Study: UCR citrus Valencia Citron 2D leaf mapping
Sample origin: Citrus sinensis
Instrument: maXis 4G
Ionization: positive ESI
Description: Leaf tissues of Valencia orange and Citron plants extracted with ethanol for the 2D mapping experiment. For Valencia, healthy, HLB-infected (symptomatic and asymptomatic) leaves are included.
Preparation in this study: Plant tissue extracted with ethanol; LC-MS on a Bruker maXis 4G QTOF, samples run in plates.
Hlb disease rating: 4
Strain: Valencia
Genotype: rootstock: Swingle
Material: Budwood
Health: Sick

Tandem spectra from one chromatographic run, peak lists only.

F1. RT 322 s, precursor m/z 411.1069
strong (>30%): 411.111
medium (5-30%): 152.049 254.061 255.149 275.193 321.198 333.881 338.097 341.672 350.057 350.894 365.165 409.166 409.200

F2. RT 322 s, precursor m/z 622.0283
strong (>30%): 622.028
medium (5-30%): 125.997 204.180 228.038 285.955 369.971 386.085 393.970 397.078 409.162 454.975 483.810 490.818 540.007

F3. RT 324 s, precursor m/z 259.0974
strong (>30%): 259.099
medium (5-30%): 177.054 201.056 205.050 213.057 217.050 227.071 229.049 230.056
weak (<5%): 206.051 215.071 218.058 243.066 244.074

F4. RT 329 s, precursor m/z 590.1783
strong (>30%): 266.070 371.104 476.141
medium (5-30%): 229.086 257.065 267.074 275.076 303.053 362.098 365.102 372.104 380.112 477.142 477.651

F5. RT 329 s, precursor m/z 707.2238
strong (>30%): 251.068 269.080 371.105 476.140
medium (5-30%): 229.085 252.072 257.065 266.070 275.077 362.100 380.110 477.139 479.145 480.150

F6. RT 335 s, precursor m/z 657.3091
strong (>30%): 657.311
medium (5-30%): 413.185 453.211
weak (<5%): 187.096 227.083 230.138 337.102 338.110 360.117 374.187 376.192 415.194 431.043 557.616

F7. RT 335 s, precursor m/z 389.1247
strong (>30%): 389.120
medium (5-30%): 145.031 197.005 227.055 278.930 312.061 331.081 332.083 356.087 359.096 374.101
weak (<5%): 166.023 192.075 316.051

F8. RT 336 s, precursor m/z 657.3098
strong (>30%): 657.309
medium (5-30%): 227.084 245.140 337.108 339.983 413.178 453.212
weak (<5%): 170.094 227.124 355.138 414.168 528.860 613.147 619.330

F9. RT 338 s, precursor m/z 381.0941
strong (>30%): 313.146 381.092
medium (5-30%): 188.994 190.977 215.034 229.090 266.008 266.071 321.148 324.098 357.053 359.107 371.109 379.071

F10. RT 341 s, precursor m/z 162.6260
strong (>30%): 107.087 117.980 122.077 149.112
medium (5-30%): 128.064 132.070 147.094 150.122

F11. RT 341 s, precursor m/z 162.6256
strong (>30%): 107.086 123.079 131.038 139.005

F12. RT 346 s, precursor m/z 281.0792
strong (>30%): 281.081
medium (5-30%): 150.027 180.080 194.096 196.117 220.935 224.112 239.126 253.000 258.986 263.117 268.086
weak (<5%): 201.045 241.114

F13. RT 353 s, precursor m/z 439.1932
strong (>30%): 439.194
medium (5-30%): 346.129 358.167
weak (<5%): 131.006 156.039 172.099 233.090 244.995 272.924 347.142 360.155 361.153 398.918 436.266

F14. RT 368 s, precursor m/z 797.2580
strong (>30%): 281.079 299.091
medium (5-30%): 282.081 539.168 540.172
weak (<5%): 300.095

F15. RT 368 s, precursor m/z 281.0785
strong (>30%): 281.076
medium (5-30%): 114.095 211.989 251.093 271.095
weak (<5%): 182.107 210.071 235.204 245.116 251.254 269.035 279.204

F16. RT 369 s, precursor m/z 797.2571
strong (>30%): 281.079 299.088
medium (5-30%): 282.081 539.168 540.175
weak (<5%): 300.089

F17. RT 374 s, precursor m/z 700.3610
strong (>30%): 537.305 700.359
medium (5-30%): 317.183 469.150 497.183 538.307 657.261 658.260 659.271
weak (<5%): 358.670 365.112 629.221 685.304 687.292

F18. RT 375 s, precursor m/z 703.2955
strong (>30%): 700.360 703.298
medium (5-30%): 483.167 485.176 497.175 498.180 630.221 657.254 658.252 659.255 660.253 685.280 699.361 701.362

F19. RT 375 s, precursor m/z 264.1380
strong (>30%): 131.047 264.139
medium (5-30%): 103.055 132.053 177.165 182.911 196.013 198.958 210.933 223.167
weak (<5%): 256.946

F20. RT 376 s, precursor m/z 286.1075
strong (>30%): 242.079 271.088
medium (5-30%): 110.121 174.967 215.062 216.918 226.083 229.043 229.083 241.079 268.216 270.076 272.077 284.264

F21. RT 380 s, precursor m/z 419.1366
strong (>30%): 389.084 419.139
medium (5-30%): 90.977 240.898 243.098 269.191 271.161 327.096 346.062 350.894 354.047 361.094 371.079 391.097

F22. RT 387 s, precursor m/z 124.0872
strong (>30%): 124.087
medium (5-30%): 84.962

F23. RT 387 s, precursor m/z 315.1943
strong (>30%): 149.060 315.196
medium (5-30%): 105.039 121.104 151.064 154.130 201.091 239.040 250.936 255.265 259.106 278.246 280.263 313.151

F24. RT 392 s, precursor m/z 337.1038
strong (>30%): 337.109
medium (5-30%): 132.985 310.911 335.224
weak (<5%): 107.975 172.028 209.860 210.918 236.967 254.175 277.054 287.121 319.284

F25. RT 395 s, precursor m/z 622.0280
strong (>30%): 619.295 622.028
medium (5-30%): 187.109 215.136 261.100 263.247 265.960 283.020 309.963 337.274 353.954 393.977 592.567 620.285

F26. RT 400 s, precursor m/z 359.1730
strong (>30%): 359.173
medium (5-30%): 83.085 97.104 115.037 147.035 152.023 156.041 156.081 159.030 228.060 238.099 268.057 293.053 294.917

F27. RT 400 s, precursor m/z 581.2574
strong (>30%): 581.258
medium (5-30%): 337.102 395.165
weak (<5%): 110.976 227.126 309.039 339.105 355.116 355.137 356.143 434.150 437.229 506.959 578.300

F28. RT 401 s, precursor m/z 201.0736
strong (>30%): 88.075 176.973
medium (5-30%): 81.071 84.086 102.094 114.972 141.932 158.961 177.961

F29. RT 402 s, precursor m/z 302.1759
strong (>30%): 178.050 257.157 302.173
medium (5-30%): 133.028 135.045 140.903 160.037 161.060 185.040 189.093 198.861 220.102 259.096 280.960

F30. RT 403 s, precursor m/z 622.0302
strong (>30%): 622.029
medium (5-30%): 131.006 254.038 267.941 283.020 361.240 365.110 374.143 392.002 539.526 540.007 558.028 591.248 619.280

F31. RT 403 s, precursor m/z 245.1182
strong (>30%): 245.115
medium (5-30%): 128.064 131.054 140.861 160.048 169.100 188.072 189.054 193.053 198.052 199.076 202.953 209.053 231.933

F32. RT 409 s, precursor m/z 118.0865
strong (>30%): 118.087
medium (5-30%): 75.025

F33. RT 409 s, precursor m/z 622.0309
strong (>30%): 622.032
medium (5-30%): 80.948 245.932 266.107 288.937 289.938 293.947 337.179 417.232 440.151 457.282 558.018 618.842
weak (<5%): 413.974

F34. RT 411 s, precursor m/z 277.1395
strong (>30%): 277.139
medium (5-30%): 109.097 111.023 131.002 149.012 156.037 167.023 177.011 229.996 247.035 258.124
weak (<5%): 129.023 185.916 203.938

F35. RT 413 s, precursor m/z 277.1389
strong (>30%): 277.141
medium (5-30%): 95.082 116.012 149.013 156.040 167.022 173.010 176.999 213.929 217.092 221.117 257.970 259.125 268.911

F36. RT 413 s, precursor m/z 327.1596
strong (>30%): 239.073 285.111 297.113 327.157
medium (5-30%): 183.080 210.776 227.073 241.044 243.097 255.066 271.096 277.144 308.269 325.116

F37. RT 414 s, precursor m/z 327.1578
strong (>30%): 327.156
medium (5-30%): 118.928 146.820 183.077 227.076 239.068 239.097 253.087 259.089 271.101 285.107 291.068 297.118 325.127

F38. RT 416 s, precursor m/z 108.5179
strong (>30%): 98.513
medium (5-30%): 87.003 93.413 96.517 97.497 97.514 99.005

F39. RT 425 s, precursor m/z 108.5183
strong (>30%): 98.513
medium (5-30%): 87.006 90.324 96.010 106.541

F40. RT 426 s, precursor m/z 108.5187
strong (>30%): 86.009 87.005 96.013
medium (5-30%): 104.036

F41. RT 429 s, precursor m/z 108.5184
strong (>30%): 77.998 87.004 96.010

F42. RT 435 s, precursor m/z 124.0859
strong (>30%): 124.089
medium (5-30%): 97.080 107.054 110.960

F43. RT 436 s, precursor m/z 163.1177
strong (>30%): 149.119 163.117
medium (5-30%): 101.100 120.048 121.089 130.076 132.950 135.083 141.089 148.072
weak (<5%): 134.094

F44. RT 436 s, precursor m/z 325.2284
strong (>30%): 281.166 325.224
medium (5-30%): 148.078 176.106 237.102 241.050 255.070 271.095 279.109 282.164 285.107 296.186
weak (<5%): 224.116 226.892

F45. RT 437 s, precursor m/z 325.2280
strong (>30%): 281.164 325.224
medium (5-30%): 85.066 159.065 176.048 176.104 239.074 253.132 271.091 282.169 285.116 296.191 297.115 317.038

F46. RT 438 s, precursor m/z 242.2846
strong (>30%): 242.286
medium (5-30%): 85.102 234.820
weak (<5%): 131.048 154.999 175.040 177.057 181.116 201.035 207.177 217.938 229.824

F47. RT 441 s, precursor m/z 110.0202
strong (>30%): 87.004 96.012 97.011
medium (5-30%): 77.999 79.019 106.015

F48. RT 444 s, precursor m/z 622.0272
strong (>30%): 622.030
medium (5-30%): 120.988 172.947 176.144 201.123 210.920 228.917 265.928 268.929 287.945 411.969 475.997 540.013 619.366

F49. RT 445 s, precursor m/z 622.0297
strong (>30%): 622.026
medium (5-30%): 217.032 247.931 269.929 289.940 290.921 337.111 365.112 413.980 415.988 443.167 540.005 558.026 579.796

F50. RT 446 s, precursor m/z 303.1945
strong (>30%): 303.195
medium (5-30%): 97.095 141.060 184.911 189.126 210.962 258.069 270.975 274.890 284.014 285.252 290.084 291.027 301.172

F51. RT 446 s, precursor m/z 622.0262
strong (>30%): 622.029
medium (5-30%): 125.991 236.998 269.934 287.945 289.987 338.104 393.972 409.180 478.963 540.006 558.054 559.025 584.599

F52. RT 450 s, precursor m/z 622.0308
strong (>30%): 620.433 622.033
medium (5-30%): 89.061 133.086 168.006 175.113 233.189 247.933 254.922 277.217 337.104 365.139 423.207 603.408

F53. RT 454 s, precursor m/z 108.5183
strong (>30%): 86.992 87.004 96.011

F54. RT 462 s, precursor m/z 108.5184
strong (>30%): 87.004 96.008
medium (5-30%): 90.949 95.011 107.014

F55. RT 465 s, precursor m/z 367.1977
strong (>30%): 98.985 367.199
medium (5-30%): 113.137 116.997 142.939 197.043 231.109 255.071 262.913 301.125 306.071 363.085 365.124 365.205

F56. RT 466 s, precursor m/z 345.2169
strong (>30%): 120.967 345.220
medium (5-30%): 138.981 163.076 180.177 213.058 233.093 250.264
weak (<5%): 209.041 229.084 232.925 251.100 257.018 307.084

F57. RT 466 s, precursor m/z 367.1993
strong (>30%): 98.985 116.996 124.938 169.136 204.191 205.198 255.038 275.160 302.909 343.180 365.133
medium (5-30%): 109.063 167.029 255.076

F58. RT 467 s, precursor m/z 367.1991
strong (>30%): 365.124 367.200
medium (5-30%): 98.981 100.992 111.040 113.138 124.937 130.052 151.097 255.046 255.081 308.274 325.333 335.187

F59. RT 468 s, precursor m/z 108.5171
strong (>30%): 98.513
medium (5-30%): 96.005 103.626
weak (<5%): 87.004

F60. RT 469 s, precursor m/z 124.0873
strong (>30%): 124.085
medium (5-30%): 99.946

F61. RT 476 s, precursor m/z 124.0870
strong (>30%): 124.087
medium (5-30%): 114.146

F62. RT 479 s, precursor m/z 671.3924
strong (>30%): 349.141
medium (5-30%): 327.160 345.240 350.145

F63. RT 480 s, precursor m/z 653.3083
strong (>30%): 327.159
medium (5-30%): 239.068 271.096 285.112 328.162
weak (<5%): 297.112

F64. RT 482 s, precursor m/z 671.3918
strong (>30%): 345.240 349.141
medium (5-30%): 125.057 243.171 346.244 350.144
weak (<5%): 81.032 244.178 327.160 347.245

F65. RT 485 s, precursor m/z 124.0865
strong (>30%): 124.089
medium (5-30%): 84.960

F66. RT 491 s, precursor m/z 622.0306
strong (>30%): 622.035
medium (5-30%): 226.976 242.935 245.935 283.946 337.099 338.109 381.380 442.221 473.197 508.878 520.204 539.970 614.047

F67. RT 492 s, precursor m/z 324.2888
strong (>30%): 297.118 324.291
medium (5-30%): 98.984 116.996 196.996 226.097 239.074 241.089 265.027 271.094 283.085 285.109 294.137 306.035

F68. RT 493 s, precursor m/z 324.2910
strong (>30%): 98.987 131.091 222.918 225.084 226.999 241.029 259.096 271.098 277.190 281.076 284.910 302.056 307.261
medium (5-30%): 241.136

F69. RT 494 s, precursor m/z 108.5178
strong (>30%): 87.003 90.949 96.009
medium (5-30%): 90.899

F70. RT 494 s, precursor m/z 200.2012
strong (>30%): 200.203
medium (5-30%): 114.969 115.962 147.003 148.984 158.962 159.940 171.082 176.043 176.963 177.953 183.072 185.028 191.041

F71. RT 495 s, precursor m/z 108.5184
strong (>30%): 86.004 87.005 94.020 96.006

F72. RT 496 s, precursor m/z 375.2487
strong (>30%): 375.251
medium (5-30%): 119.089 137.130 213.052 217.902 259.102 281.243 314.048 317.179 318.972 333.962 336.844 339.197 361.093

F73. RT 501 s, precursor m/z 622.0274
strong (>30%): 622.030
medium (5-30%): 116.043 273.872 393.967 413.989 475.960 477.988 591.092 619.413 619.458
weak (<5%): 230.092 439.192 447.240 540.005

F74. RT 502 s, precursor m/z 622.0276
strong (>30%): 622.030
medium (5-30%): 80.949 246.919 258.976 297.111 333.951 376.837 406.017 462.853 482.856 540.001 554.446 619.430 619.476

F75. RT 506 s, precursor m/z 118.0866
strong (>30%): 118.087
medium (5-30%): 116.971 117.966 117.984 118.126

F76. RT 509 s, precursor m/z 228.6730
strong (>30%): 147.042 159.044 171.094 175.041 185.059 187.075 193.129 206.184 207.146 213.057 227.069
medium (5-30%): 160.055 187.038 217.796

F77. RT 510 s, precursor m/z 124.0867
strong (>30%): 124.086
medium (5-30%): 84.961

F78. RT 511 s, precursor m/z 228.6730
strong (>30%): 154.115 175.037 186.959 187.040 207.140 211.076 213.054
medium (5-30%): 90.976 105.030 131.051 143.999 179.127 193.128 214.152

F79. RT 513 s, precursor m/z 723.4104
strong (>30%): 222.221 723.407
medium (5-30%): 86.094 120.081 188.110 223.221 229.086 232.924 256.200 257.130 282.115 395.278 520.755 543.352

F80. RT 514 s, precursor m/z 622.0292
strong (>30%): 622.029
medium (5-30%): 140.996 248.917 292.926 299.209 309.948 349.760 392.842 512.785 540.012 548.670 578.234 597.688 619.454

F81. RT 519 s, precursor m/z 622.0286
strong (>30%): 622.031
medium (5-30%): 118.994 177.162 232.898 345.246 449.779 474.000 483.046 491.283 497.179 533.593 540.011 552.989 619.427

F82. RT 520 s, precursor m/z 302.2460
strong (>30%): 302.249
medium (5-30%): 180.986 259.276 262.902 274.148 300.255
weak (<5%): 113.061 185.132 254.947 257.011

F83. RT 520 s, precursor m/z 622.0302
strong (>30%): 622.030
medium (5-30%): 131.959 150.048 151.112 243.940 247.929 292.923 345.222 391.971 396.911 477.989 483.245 491.660 540.005

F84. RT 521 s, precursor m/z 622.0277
strong (>30%): 622.028
medium (5-30%): 129.055 136.062 147.101 206.976 243.826 283.231 325.884 339.115 371.972 425.509 504.085 619.429 620.488

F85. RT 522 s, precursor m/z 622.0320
strong (>30%): 622.029
medium (5-30%): 175.035 240.225 241.082 267.954 289.073 290.930 329.785 477.992 488.176 506.811 539.998 584.064 619.433

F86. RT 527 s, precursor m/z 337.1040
strong (>30%): 337.103
medium (5-30%): 84.963 113.102 159.033 213.027 226.872 228.119 231.967 271.855 276.278 299.130 302.105 315.105 319.208

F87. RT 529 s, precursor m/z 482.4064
strong (>30%): 89.058 133.088 283.173 284.179 465.382 482.410
medium (5-30%): 101.069 170.110 178.118 250.956 339.297 395.214 411.478 466.422

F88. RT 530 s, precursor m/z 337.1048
strong (>30%): 337.101
medium (5-30%): 83.051 110.076 125.988 158.011 205.007 232.910 237.028 238.063 240.968 252.900 254.052 295.229 331.217

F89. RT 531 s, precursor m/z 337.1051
strong (>30%): 337.103
medium (5-30%): 121.102 126.134 159.028 162.989 197.119 197.161 220.130 250.937 265.943 273.053 279.997 303.158 319.149

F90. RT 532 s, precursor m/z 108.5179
strong (>30%): 87.006 96.008 98.014
medium (5-30%): 97.004 97.996 106.012

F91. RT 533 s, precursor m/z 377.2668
strong (>30%): 377.263
medium (5-30%): 181.071 206.118 212.085 234.979 241.055 268.869 301.931 313.146 344.100 355.013 358.833 359.193 374.743
